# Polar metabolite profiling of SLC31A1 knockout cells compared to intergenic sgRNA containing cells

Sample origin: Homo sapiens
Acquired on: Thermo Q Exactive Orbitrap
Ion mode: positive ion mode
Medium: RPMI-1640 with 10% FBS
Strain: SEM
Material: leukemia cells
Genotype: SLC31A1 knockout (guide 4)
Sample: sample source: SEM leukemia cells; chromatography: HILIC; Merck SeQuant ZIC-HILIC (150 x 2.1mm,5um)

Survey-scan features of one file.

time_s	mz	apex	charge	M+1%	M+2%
399	120.101	2.7e5	-	-	-
400	159.082	6.6e5	-	-	-
400	141.111	5.8e5	-	-	-
400	217.064	5.4e5	-	-	-
400	159.131	4.1e5	-	-	-
401	305.134	1.5e6	1	18	-
401	159.129	5.0e5	-	-	-
401	282.097	3.8e5	-	-	-
401	143.073	2.6e5	-	-	-
401	90.091	2.4e5	-	-	-
403	347.144	6.8e5	-	-	-
403	358.197	4.9e5	-	-	-
403	88.112	3.4e5	-	-	-
403	285.071	2.5e5	-	-	-
403	235.081	2.2e5	-	-	-
404	306.108	3.4e5	-	-	-
404	168.138	2.4e5	-	-	-
404	308.133	2.3e5	-	-	-
405	102.058	8.7e5	-	-	-
405	440.942	4.3e5	-	-	-
406	145.071	3.1e5	-	-	-
406	213.123	2.8e5	-	-	-
406	289.138	2.5e5	-	-	-
407	212.084	3.6e5	-	-	-
407	179.081	3.5e5	-	-	-
407	113.107	2.2e5	-	-	-
407	73.065	2.2e5	-	-	-
408	235.129	6.8e5	-	-	-
408	227.086	6.7e5	-	-	-
408	327.008	3.5e5	-	-	-
408	316.150	2.9e5	-	-	-
408	205.104	2.4e5	-	-	-
410	351.139	6.9e5	-	-	-
410	212.105	2.9e5	-	-	-
410	198.087	2.9e5	-	-	-
410	145.072	2.7e5	-	-	-
410	146.165	2.3e5	-	-	-
411	165.051	8.5e5	-	-	-
411	290.134	2.7e5	-	-	-
412	263.077	4.0e5	-	-	-
412	204.044	2.4e5	-	-	-
413	306.118	2.0e6	1	12	-
413	257.113	1.8e6	1	15	-
413	248.113	1.6e6	-	-	-
413	436.142	7.9e5	-	-	-
413	209.092	7.1e5	-	-	-
413	244.092	5.6e5	-	-	-
413	164.092	5.6e5	-	-	-
413	244.101	3.7e5	-	-	-
413	339.118	2.8e5	-	-	-
413	211.108	2.8e5	-	-	-
413	202.108	2.2e5	-	-	-
414	262.128	2.1e6	1	14	-
414	271.092	1.6e6	-	-	-
414	286.103	1.3e6	-	-	-
414	273.108	9.9e5	-	-	-
414	303.118	7.1e5	-	-	-
414	242.113	7.1e5	-	-	-
414	229.118	5.7e5	-	-	-
414	158.154	5.4e5	-	-	-
414	300.107	5.0e5	-	-	-
414	295.092	4.6e5	-	-	-
414	357.129	3.9e5	-	-	-
414	242.102	3.9e5	-	-	-
414	289.055	3.9e5	-	-	-
414	182.092	3.9e5	-	-	-
414	380.118	3.7e5	-	-	-
414	300.118	3.6e5	-	-	-
414	317.086	3.1e5	-	-	-
414	257.065	2.8e5	-	-	-
414	361.123	2.5e5	-	-	-
414	244.118	2.4e5	-	-	-
415	258.097	2.3e6	1	13	13
415	259.092	2.0e6	1	14	-
415	274.092	1.4e6	-	-	-
415	172.024	1.1e6	-	-	-
415	257.077	1.0e6	-	-	-
415	240.086	8.3e5	-	-	-
415	355.113	7.8e5	-	-	-
415	352.123	5.6e5	-	-	-
415	273.071	5.4e5	-	-	-
415	327.118	5.1e5	-	-	-
415	214.082	5.1e5	-	-	-
415	177.066	4.6e5	-	-	-
415	281.076	4.0e5	-	-	-
415	157.050	3.7e5	-	-	-
415	265.082	3.6e5	-	-	-
415	265.093	3.5e5	-	-	-
415	303.070	3.4e5	-	-	-
415	337.053	3.3e5	-	-	-
415	284.124	3.1e5	-	-	-
415	252.086	3.1e5	-	-	-
415	310.113	2.9e5	-	-	-
415	386.107	2.9e5	-	-	-
415	122.060	2.6e5	-	-	-
415	266.065	2.4e5	-	-	-
415	340.102	2.4e5	-	-	-
415	231.061	2.3e5	-	-	-
416	168.066	2.0e6	1	11	-
416	367.005	1.8e6	1	15	-
416	188.092	1.1e6	-	-	-
416	211.071	1.1e6	-	-	-
416	275.076	9.2e5	-	-	-
416	288.119	8.7e5	-	-	-
416	210.076	8.6e5	-	-	-
416	255.097	7.5e5	-	-	-
416	298.092	7.4e5	-	-	-
416	223.071	7.3e5	-	-	-
416	217.071	7.2e5	-	-	-
416	385.123	7.0e5	-	-	-
416	237.087	6.5e5	-	-	-
416	316.113	6.1e5	-	-	-
416	135.055	6.0e5	-	-	-
416	314.087	5.9e5	-	-	-
416	348.994	5.7e5	-	-	-
416	315.118	5.6e5	-	-	-
416	254.066	5.6e5	-	-	-
416	394.134	4.9e5	-	-	-
416	310.092	4.7e5	-	-	-
416	278.087	4.6e5	-	-	-
416	197.044	4.6e5	-	-	-
416	227.066	4.5e5	-	-	-
416	162.095	4.2e5	-	-	-
416	350.107	3.7e5	-	-	-
416	208.060	3.7e5	-	-	-
416	300.071	3.4e5	-	-	-
416	312.107	3.3e5	-	-	-
416	160.097	3.2e5	-	-	-
416	134.060	3.2e5	-	-	-
416	284.112	3.1e5	-	-	-
416	346.124	3.1e5	-	-	-
416	194.056	2.8e5	-	-	-
416	388.123	2.7e5	-	-	-
416	329.097	2.7e5	-	-	-
416	360.091	2.6e5	-	-	-
416	309.108	2.5e5	-	-	-
416	372.091	2.2e5	-	-	-
418	232.081	2.0e6	-	-	-
418	172.060	1.6e6	-	-	-
418	242.066	1.4e6	-	-	-
418	212.055	1.4e6	-	-	-
418	267.097	1.2e6	1	22	-
418	290.087	1.1e6	-	-	-
418	225.087	1.1e6	-	-	-
418	153.066	1.0e6	-	-	-
418	289.103	9.8e5	-	-	-
418	287.123	9.1e5	-	-	-
418	140.071	9.1e5	-	-	-
418	311.087	8.7e5	-	-	-
418	168.011	7.6e5	-	-	-
418	315.070	7.3e5	-	-	-
418	253.082	7.1e5	-	-	-
418	113.035	7.1e5	-	-	-
418	284.076	6.9e5	-	-	-
418	157.067	6.6e5	-	-	-
418	266.087	6.5e5	-	-	-
418	301.103	6.3e5	-	-	-
418	238.071	6.1e5	-	-	-
418	297.108	5.9e5	-	-	-
418	268.081	5.7e5	-	-	-
418	364.123	5.5e5	-	-	-
418	424.145	4.9e5	-	-	-
418	559.997	4.6e5	-	-	-
418	344.097	4.3e5	-	-	-
418	148.097	4.3e5	-	-	-
418	193.061	4.3e5	-	-	-
418	321.129	4.2e5	-	-	-
418	180.077	3.8e5	-	-	-
418	170.081	3.6e5	-	-	-
418	142.086	3.6e5	-	-	-
418	297.060	3.3e5	-	-	-
418	356.097	3.1e5	-	-	-
418	294.139	3.0e5	-	-	-
418	151.050	2.9e5	-	-	-
418	239.066	2.8e5	-	-	-
418	139.039	2.8e5	-	-	-
418	187.060	2.7e5	-	-	-
418	240.050	2.7e5	-	-	-
418	289.091	2.6e5	-	-	-
418	360.128	2.6e5	-	-	-
418	416.118	2.5e5	-	-	-
418	280.081	2.3e5	-	-	-
418	319.065	2.3e5	-	-	-
419	203.139	1.7e6	-	-	-
419	304.102	1.3e6	-	-	-
419	166.061	1.3e6	-	-	-
419	108.044	9.9e5	-	-	-
419	316.102	8.5e5	-	-	-
419	313.103	7.6e5	-	-	-
419	138.019	6.8e5	-	-	-
419	322.113	6.2e5	-	-	-
419	258.108	6.1e5	-	-	-
419	182.045	5.9e5	-	-	-
419	332.097	5.7e5	-	-	-
419	328.102	5.6e5	-	-	-
419	158.058	5.6e5	-	-	-
419	130.086	5.4e5	-	-	-
419	270.060	5.4e5	-	-	-
419	224.055	5.4e5	-	-	-
419	110.060	5.1e5	-	-	-
